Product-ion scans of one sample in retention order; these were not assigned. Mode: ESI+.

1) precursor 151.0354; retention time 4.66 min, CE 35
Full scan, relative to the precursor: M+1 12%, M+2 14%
<masses>109.9902 110.9519 127.8840</masses>
<heights>100.0 5.5 3.4</heights>

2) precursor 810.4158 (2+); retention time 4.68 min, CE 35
<masses>666.0983 679.8212 680.4249 722.3224 723.1021 736.5795 737.4653 788.1064 802.0320 1065.4192 1164.4399 1165.5381 1221.4072 1222.5405</masses>
<heights>15.1 31.7 25.6 6.8 8.1 100.0 8.4 15.5 33.5 10.6 22.7 10.4 9.0 7.0</heights>

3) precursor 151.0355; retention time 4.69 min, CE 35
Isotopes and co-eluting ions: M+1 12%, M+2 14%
<masses>109.9840 110.9934 127.8343</masses>
<heights>100.0 5.1 3.9</heights>

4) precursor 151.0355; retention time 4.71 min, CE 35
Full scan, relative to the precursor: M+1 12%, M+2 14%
<masses>111.1264 112.0040 129.9675</masses>
<heights>5.3 100.0 4.6</heights>

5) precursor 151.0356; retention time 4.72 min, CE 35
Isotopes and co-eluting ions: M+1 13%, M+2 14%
<masses>109.9473 111.0000 127.8479</masses>
<heights>100.0 7.9 4.6</heights>

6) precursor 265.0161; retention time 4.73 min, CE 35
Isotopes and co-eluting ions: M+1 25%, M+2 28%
<masses>223.8896 241.1182 241.7635</masses>
<heights>100.0 2.0 15.4</heights>

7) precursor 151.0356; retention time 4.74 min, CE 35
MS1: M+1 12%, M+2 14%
<masses>109.9562 110.9715 127.8877</masses>
<heights>100.0 7.4 5.2</heights>

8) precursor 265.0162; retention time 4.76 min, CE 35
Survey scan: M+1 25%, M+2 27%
<masses>223.9147 241.1581 241.7583</masses>
<heights>100.0 2.5 15.0</heights>

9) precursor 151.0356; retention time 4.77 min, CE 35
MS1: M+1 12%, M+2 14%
<masses>109.9524 111.0366 127.9018</masses>
<heights>100.0 10.6 5.3</heights>

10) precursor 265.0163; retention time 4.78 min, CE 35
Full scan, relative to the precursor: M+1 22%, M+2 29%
<masses>223.8661 241.1087 241.7398</masses>
<heights>100.0 2.0 14.7</heights>

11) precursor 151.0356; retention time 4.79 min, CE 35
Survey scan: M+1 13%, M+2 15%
<masses>110.0350 111.0033 127.9012</masses>
<heights>100.0 9.6 4.1</heights>

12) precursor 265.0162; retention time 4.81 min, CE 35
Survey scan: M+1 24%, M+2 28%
<masses>223.8755 241.0803 241.7785</masses>
<heights>100.0 2.5 14.9</heights>

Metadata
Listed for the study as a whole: Jatropha curcas, blank sample
Mass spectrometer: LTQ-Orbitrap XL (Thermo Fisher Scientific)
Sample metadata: isolate: KDRI2022_SE15_JC0004; tissue: fruit; organism: Jatropha curcas
Dataset: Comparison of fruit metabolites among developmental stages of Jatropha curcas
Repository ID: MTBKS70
